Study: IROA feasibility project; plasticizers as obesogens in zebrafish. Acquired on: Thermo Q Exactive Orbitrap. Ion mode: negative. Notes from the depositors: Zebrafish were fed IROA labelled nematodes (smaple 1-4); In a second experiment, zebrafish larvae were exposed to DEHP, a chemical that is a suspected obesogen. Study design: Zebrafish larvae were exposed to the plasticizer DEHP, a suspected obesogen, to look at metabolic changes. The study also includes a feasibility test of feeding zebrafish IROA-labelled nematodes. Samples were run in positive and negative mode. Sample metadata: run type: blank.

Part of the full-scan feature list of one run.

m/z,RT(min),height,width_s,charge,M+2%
224.963,1.42,1.4e4,2,-,-
132.995,1.43,1.2e4,1,-,-
162.839,1.43,1.1e4,3,-,-
178.884,1.43,1.1e4,2,-,-
219.893,1.43,1.2e4,2,-,-
330.922,1.43,9.1e3,4,-,-
308.915,1.44,8.2e3,3,-,-
89.076,1.44,4.1e4,3,-,-
127.015,1.44,5.8e3,6,-,-
238.877,1.44,1.3e4,1,-,-
189.999,1.44,5.6e3,5,-,-
100.988,1.45,3.9e4,4,-,-
144.945,1.45,5.7e3,7,-,-
138.965,1.45,1.4e4,2,-,-
103.999,1.45,5.5e3,5,-,-
232.914,1.46,7.7e3,6,-,-
100.985,1.47,1.5e4,3,-,-
148.955,1.47,1.4e4,4,-,-
100.988,1.48,3.2e4,1,-,-
268.953,1.48,1.4e4,1,-,-
202.969,1.48,1.3e4,1,-,-
221.941,1.49,1.3e4,2,-,-
278.980,1.49,1.3e4,4,-,-
160.842,1.49,1.0e4,4,-,-
263.939,1.49,9.2e3,4,-,-
90.981,1.49,6.1e3,2,-,-
290.933,1.49,6.1e3,5,-,-
88.902,1.50,3.2e4,2,-,-
136.932,1.50,5.7e3,8,-,-
320.887,1.50,5.4e3,2,-,-
150.962,1.51,1.1e4,1,-,-
340.937,1.52,1.0e4,4,-,-
310.917,1.52,1.0e4,1,-,-
306.944,1.52,5.6e3,2,-,-
259.876,1.53,1.8e4,4,-,-
90.981,1.54,5.5e3,3,-,-
92.007,1.55,4.3e4,37,-,-
156.963,1.56,5.8e3,4,-,-
140.986,1.56,1.1e4,1,-,-
246.945,1.57,1.0e4,2,-,-
178.977,1.57,1.0e4,3,-,-
89.076,1.57,3.8e4,1,-,-
94.980,1.57,5.7e3,9,-,-
178.884,1.57,6.0e3,7,-,-
330.923,1.57,5.4e3,7,-,-
328.907,1.58,1.4e4,4,-,-
112.004,1.58,9.5e3,3,-,-
115.015,1.58,5.8e3,2,-,-
100.988,1.58,3.7e4,10,-,-
310.932,1.58,8.1e3,4,-,-
78.958,1.59,1.3e4,1,-,-
102.949,1.59,1.0e4,20,-,-
308.915,1.59,9.7e3,9,-,-
226.928,1.59,9.6e3,2,-,-
254.884,1.59,5.7e3,3,-,-
446.899,1.59,5.6e3,16,-,-
133.014,1.59,1.7e4,2,-,-
178.949,1.59,1.5e4,3,-,-
86.007,1.60,9.2e3,7,-,-
298.917,1.60,6.2e3,2,-,-
524.863,1.60,5.7e3,4,-,-
231.932,1.60,6.2e3,17,-,-
306.944,1.60,5.8e3,4,-,-
216.939,1.61,6.5e3,10,-,-
120.002,1.61,6.4e3,12,-,-
144.923,1.61,1.6e4,4,-,-
198.894,1.62,1.1e4,2,-,-
219.893,1.63,1.0e4,3,-,-
172.970,1.63,1.3e4,5,-,-
162.839,1.64,6.2e3,10,-,-
208.946,1.64,1.2e4,3,-,-
308.930,1.64,9.8e3,1,-,-
91.026,1.66,5.9e3,7,-,-
229.916,1.66,6.2e3,3,-,-
103.999,1.66,9.5e3,2,-,-
184.970,1.66,6.1e3,3,-,-
298.916,1.67,9.7e3,3,-,-
310.931,1.68,1.2e4,1,-,-
94.980,1.68,9.9e3,4,-,-
88.902,1.68,2.5e4,2,-,-
238.877,1.68,1.5e4,1,-,-
121.030,1.69,1.4e4,5,-,-
263.939,1.69,5.8e3,11,-,-
290.947,1.69,1.5e4,2,-,-
440.886,1.69,9.5e3,4,-,-
136.932,1.69,5.3e3,21,-,-
148.025,1.70,1.2e4,3,-,-
221.941,1.70,1.6e4,1,-,-
100.985,1.70,1.4e4,3,-,-
132.030,1.71,1.5e4,4,-,-
114.989,1.71,5.9e3,2,-,-
160.842,1.71,5.5e3,1,-,-
178.884,1.71,5.8e3,10,-,-
115.015,1.71,5.3e3,4,-,-
222.947,1.72,1.4e4,3,-,-
180.999,1.72,5.4e3,5,-,-
100.988,1.73,4.1e4,5,-,-
246.944,1.73,1.1e4,2,-,-
162.989,1.73,1.1e4,2,-,-
219.949,1.73,5.8e3,5,-,-
189.999,1.74,5.3e3,6,-,-
152.978,1.74,1.6e4,3,-,-
184.970,1.75,1.1e4,3,-,-
306.944,1.75,5.6e3,5,-,-
132.995,1.75,1.3e4,1,-,-
170.921,1.75,5.4e3,5,-,-
128.035,1.76,1.1e4,2,-,-
211.981,1.76,1.1e4,1,-,-
246.971,1.76,5.9e3,19,-,-
256.902,1.77,9.7e3,1,-,-
352.931,1.77,6.1e3,7,-,-
340.938,1.78,5.9e3,6,-,-
204.980,1.78,1.7e4,13,-,-
100.985,1.79,1.4e4,2,-,-
92.007,1.79,4.1e4,21,-,-
530.880,1.79,1.4e4,3,-,-
140.986,1.79,1.1e4,2,-,-
127.015,1.79,5.6e3,8,-,-
89.076,1.80,3.1e4,2,-,-
248.960,1.80,1.4e4,1,-,-
156.962,1.80,9.1e3,13,-,-
318.829,1.80,5.6e3,1,-,-
310.932,1.81,1.0e4,6,-,-
229.916,1.81,5.3e3,2,-,-
308.915,1.81,9.9e3,1,-,-
197.940,1.82,5.9e3,8,-,-
100.988,1.82,3.6e4,4,-,-
113.989,1.82,1.9e4,7,-,-
144.975,1.82,1.0e4,2,-,-
160.842,1.82,1.1e4,5,-,-
189.999,1.82,5.6e3,3,-,-
219.893,1.83,1.3e4,2,-,-
178.977,1.83,1.1e4,1,-,-
256.902,1.83,9.2e3,4,-,-
215.010,1.83,1.2e4,2,-,-
238.877,1.83,1.2e4,1,-,-
312.895,1.84,1.5e4,1,-,-
94.980,1.84,1.0e4,3,-,-
197.039,1.85,1.0e4,3,-,-
103.999,1.85,5.9e3,2,-,-
440.885,1.85,1.0e4,6,-,-
86.007,1.85,5.5e3,4,-,-
202.969,1.86,1.6e4,2,-,-
132.030,1.86,1.4e4,2,-,-
132.995,1.87,1.5e4,2,-,-
308.915,1.87,1.1e4,1,-,-
115.999,1.87,9.9e3,2,-,-
229.963,1.88,6.0e3,1,-,-
178.884,1.88,5.4e3,3,-,-
94.980,1.88,9.6e3,2,-,-
162.988,1.88,8.4e3,2,-,-
178.977,1.88,7.0e3,2,-,-
115.015,1.89,1.2e4,3,-,-
299.859,1.90,5.7e3,2,-,-
198.894,1.90,1.1e4,1,-,-
162.839,1.90,1.1e4,2,-,-
306.944,1.90,6.0e3,6,-,-
278.981,1.91,1.4e4,2,-,-
138.965,1.91,1.6e4,1,-,-
446.899,1.91,1.1e4,3,-,-
238.878,1.91,1.0e4,2,-,-
178.977,1.92,9.2e3,4,-,-
216.939,1.92,7.6e3,8,-,-
290.933,1.93,5.6e3,3,-,-
211.981,1.94,6.4e3,4,-,-
91.995,1.94,5.7e3,3,-,-
170.942,1.94,1.5e4,1,-,-
259.876,1.95,2.1e4,3,-,-
113.035,1.95,5.4e3,2,-,-
84.009,1.95,3.2e4,34,-,-
162.988,1.95,5.5e3,3,-,-
330.923,1.95,5.4e3,4,-,-
172.970,1.95,1.2e4,2,-,-
216.939,1.95,9.5e3,4,-,-
180.899,1.95,5.9e3,2,-,-
208.947,1.98,1.5e4,2,-,-
310.930,1.98,1.3e4,1,-,-
286.933,1.98,1.0e4,3,-,-
304.914,1.99,1.7e4,5,-,-
202.970,1.99,1.3e4,2,-,-
308.915,1.99,9.8e3,4,-,-
222.936,1.99,1.2e4,4,-,-
313.945,1.99,1.1e4,1,-,-
374.913,1.99,1.2e4,3,-,-
268.953,2.00,1.2e4,5,-,-
216.929,2.00,4.3e4,323,-,-
78.959,2.01,1.5e4,1,-,-
100.988,2.01,3.5e4,2,-,-
352.931,2.01,5.9e3,10,-,-
102.949,2.02,8.1e3,21,-,-
226.927,2.02,6.4e3,2,-,-
111.973,2.03,1.1e4,3,-,-
227.900,2.03,5.4e3,3,-,-
102.020,2.04,5.5e3,1,-,-
148.943,2.04,5.5e3,4,-,-
246.970,2.04,1.0e4,3,-,-
86.007,2.04,5.4e3,3,-,-
238.878,2.05,1.3e4,2,-,-
330.923,2.05,6.0e3,11,-,-
263.939,2.05,5.5e3,4,-,-
120.002,2.06,9.9e3,4,-,-
308.915,2.06,6.1e3,7,-,-
144.923,2.06,1.4e4,5,-,-
254.884,2.06,5.4e3,8,-,-
89.077,2.07,4.0e4,2,-,-
268.953,2.07,1.2e4,1,-,-
162.839,2.07,6.1e3,6,-,-
130.014,2.07,1.4e4,2,-,-
198.894,2.08,1.0e4,2,-,-
112.989,2.08,7.1e3,2,-,-
136.932,2.08,6.0e3,10,-,-
313.946,2.08,5.6e3,2,-,-
156.963,2.09,6.0e3,17,-,-
102.020,2.10,9.7e3,5,-,-
100.988,2.10,3.8e4,3,-,-
178.958,2.12,1.1e4,2,-,-
160.842,2.12,1.0e4,6,-,-
103.999,2.12,9.8e3,3,-,-
164.957,2.13,1.9e4,5,-,-
306.944,2.13,5.9e3,7,-,-
231.932,2.13,5.6e3,6,-,-
149.009,2.13,5.6e3,6,-,-
298.917,2.14,1.0e4,3,-,-
92.025,2.14,9.1e3,10,-,-
328.907,2.15,1.3e4,3,-,-
302.898,2.16,6.3e3,5,-,-
229.963,2.16,5.5e3,6,-,-
263.939,2.16,5.4e3,3,-,-
286.933,2.17,1.0e4,7,-,-
308.930,2.17,5.7e3,5,-,-
530.879,2.17,1.5e4,3,-,-
290.933,2.17,6.0e3,4,-,-
78.958,2.18,1.6e4,4,-,-
162.839,2.18,5.7e3,8,-,-
221.941,2.18,1.1e4,1,-,-
90.980,2.18,5.8e3,3,-,-
88.901,2.19,4.2e4,1,-,-
92.007,2.19,4.3e4,39,-,-
104.953,2.20,1.3e4,3,-,-
440.885,2.20,6.3e3,5,-,-
86.007,2.20,5.8e3,2,-,-
82.971,2.20,1.2e4,1,-,-
184.970,2.20,1.2e4,2,-,-
162.989,2.20,9.2e3,4,-,-
196.941,2.21,5.8e3,3,-,-
100.988,2.21,3.8e4,3,-,-
101.007,2.21,1.1e4,6,-,-
318.829,2.21,5.7e3,3,-,-
121.030,2.22,1.3e4,1,-,-
114.989,2.22,5.5e3,5,-,-
148.954,2.22,1.8e4,3,-,-
132.030,2.22,1.4e4,4,-,-
100.985,2.22,1.2e4,1,-,-
202.970,2.23,1.2e4,2,-,-
180.999,2.23,9.5e3,2,-,-
230.976,2.23,6.0e3,4,-,-
162.982,2.24,1.5e4,4,-,-
340.937,2.24,1.1e4,6,-,-
178.884,2.24,9.8e3,3,-,-
306.944,2.24,5.9e3,2,-,-
197.940,2.25,5.7e3,3,-,-
88.902,2.25,4.2e4,2,-,-
219.893,2.25,1.1e4,3,-,-
175.959,2.26,1.7e4,12,-,-
308.931,2.26,5.9e3,2,-,-
92.025,2.26,5.6e3,3,-,-
211.981,2.27,6.4e3,4,-,-
256.955,2.27,1.6e4,2,-,-
308.915,2.27,9.1e3,3,-,-
260.898,2.27,5.3e3,2,-,-
117.019,2.28,5.8e3,5,-,-
152.978,2.28,1.4e4,4,-,-
216.939,2.28,6.9e3,10,-,-
215.010,2.28,1.3e4,2,-,-
103.999,2.28,1.0e4,2,-,-
298.917,2.28,9.3e3,4,-,-
102.020,2.28,8.5e3,3,-,-
101.007,2.29,9.7e3,5,-,-
232.913,2.29,5.4e3,5,-,-
136.932,2.30,5.6e3,1,-,-
302.898,2.30,5.3e3,1,-,-
446.899,2.30,1.1e4,1,-,-
100.988,2.30,3.7e4,7,-,-
189.999,2.30,6.5e3,2,-,-
248.960,2.31,1.3e4,4,-,-
178.978,2.31,6.4e3,5,-,-
164.957,2.31,1.7e4,5,-,-
172.970,2.31,1.4e4,3,-,-
115.999,2.31,9.0e3,3,-,-
198.894,2.32,1.3e4,2,-,-
184.970,2.32,1.0e4,3,-,-
308.930,2.32,6.6e3,3,-,-
352.931,2.32,6.3e3,15,-,-
162.839,2.33,1.1e4,3,-,-
91.995,2.33,5.5e3,2,-,-
89.076,2.33,3.8e4,2,-,-
340.937,2.33,1.0e4,2,-,-
310.931,2.33,1.1e4,4,-,-
136.932,2.33,5.3e3,3,-,-
344.880,2.34,1.2e4,2,-,-
254.884,2.34,6.0e3,6,-,-
202.970,2.35,1.3e4,2,-,-
306.944,2.35,6.1e3,4,-,-
312.895,2.35,1.5e4,3,-,-
231.978,2.35,5.6e3,11,-,-
130.014,2.35,1.3e4,3,-,-
219.893,2.37,1.3e4,4,-,-
101.007,2.37,6.5e3,3,-,-
152.978,2.37,1.6e4,2,-,-
246.944,2.38,1.1e4,2,-,-
330.923,2.38,1.0e4,4,-,-
89.024,2.39,2.0e4,7,-,-
178.949,2.39,1.3e4,2,-,-
226.928,2.39,5.8e3,7,-,-
115.999,2.40,9.6e3,11,-,-
302.899,2.40,6.2e3,9,-,-
114.019,2.40,1.3e4,2,-,-
178.977,2.40,1.0e4,3,-,-
419.906,2.41,5.4e3,3,-,-
180.900,2.41,1.0e4,1,-,-
92.025,2.41,5.5e3,6,-,-
114.989,2.41,5.3e3,4,-,-
138.965,2.42,1.7e4,2,-,-
132.030,2.42,1.2e4,5,-,-
446.899,2.42,5.3e3,1,-,-
196.941,2.43,5.7e3,3,-,-
102.949,2.43,1.2e4,4,-,-
229.963,2.43,6.2e3,13,-,-
308.915,2.43,1.1e4,4,-,-
140.986,2.43,1.1e4,2,-,-
328.907,2.44,1.4e4,2,-,-
318.829,2.44,5.7e3,7,-,-
78.958,2.44,1.4e4,4,-,-
180.999,2.44,5.9e3,4,-,-
310.932,2.45,6.1e3,8,-,-
215.009,2.45,1.4e4,1,-,-
231.932,2.45,6.4e3,7,-,-
100.988,2.45,4.0e4,5,-,-
176.962,2.46,1.2e4,2,-,-
94.980,2.46,5.7e3,1,-,-
140.986,2.47,1.2e4,2,-,-
178.977,2.47,1.0e4,3,-,-
101.007,2.47,9.9e3,7,-,-
144.976,2.47,1.2e4,1,-,-
120.002,2.48,5.4e3,8,-,-
91.026,2.48,5.4e3,2,-,-
440.885,2.49,1.1e4,1,-,-
111.973,2.50,1.5e4,1,-,-
222.947,2.50,1.2e4,3,-,-
306.944,2.50,5.7e3,4,-,-
248.960,2.50,1.4e4,2,-,-
238.878,2.50,1.2e4,4,-,-
160.842,2.50,1.1e4,2,-,-
170.942,2.51,1.6e4,4,-,-
308.930,2.52,5.7e3,3,-,-
115.015,2.52,9.7e3,2,-,-
132.995,2.53,1.5e4,4,-,-
162.839,2.53,6.1e3,7,-,-
100.988,2.53,4.0e4,4,-,-
156.962,2.53,1.2e4,1,-,-
162.988,2.53,5.5e3,5,-,-
94.980,2.54,9.7e3,5,-,-
184.970,2.54,1.2e4,1,-,-
118.987,2.55,2.2e4,6,-,-
440.886,2.55,6.2e3,8,-,-
352.931,2.56,6.5e3,2,-,-
286.933,2.56,5.9e3,20,-,-
132.995,2.56,1.3e4,2,-,-
178.978,2.56,6.9e3,2,-,-
222.947,2.57,1.3e4,1,-,-
340.937,2.57,1.2e4,3,-,-
100.988,2.57,4.0e4,1,-,-
162.839,2.57,6.0e3,6,-,-
178.949,2.57,1.4e4,3,-,-
198.894,2.57,1.1e4,2,-,-
302.898,2.57,6.7e3,6,-,-
290.933,2.57,5.4e3,2,-,-
162.988,2.58,9.5e3,3,-,-
120.002,2.58,6.0e3,7,-,-
104.953,2.59,1.5e4,1,-,-
268.953,2.59,1.3e4,5,-,-
256.902,2.59,1.1e4,6,-,-
101.007,2.59,9.6e3,3,-,-
91.995,2.59,9.4e3,4,-,-
100.988,2.60,3.9e4,5,-,-
102.020,2.60,6.1e3,2,-,-
246.970,2.60,5.8e3,11,-,-
115.999,2.61,5.3e3,4,-,-
94.980,2.61,1.1e4,2,-,-
157.979,2.61,9.6e3,8,-,-
231.978,2.61,5.9e3,8,-,-
256.955,2.62,1.6e4,14,-,-
103.999,2.62,5.7e3,1,-,-
374.912,2.64,1.5e4,2,-,-
216.939,2.64,7.0e3,10,-,-
263.939,2.64,6.3e3,7,-,-
198.894,2.64,1.1e4,2,-,-
92.007,2.64,3.9e4,3,-,-
156.962,2.64,5.9e3,6,-,-
231.932,2.65,6.0e3,5,-,-
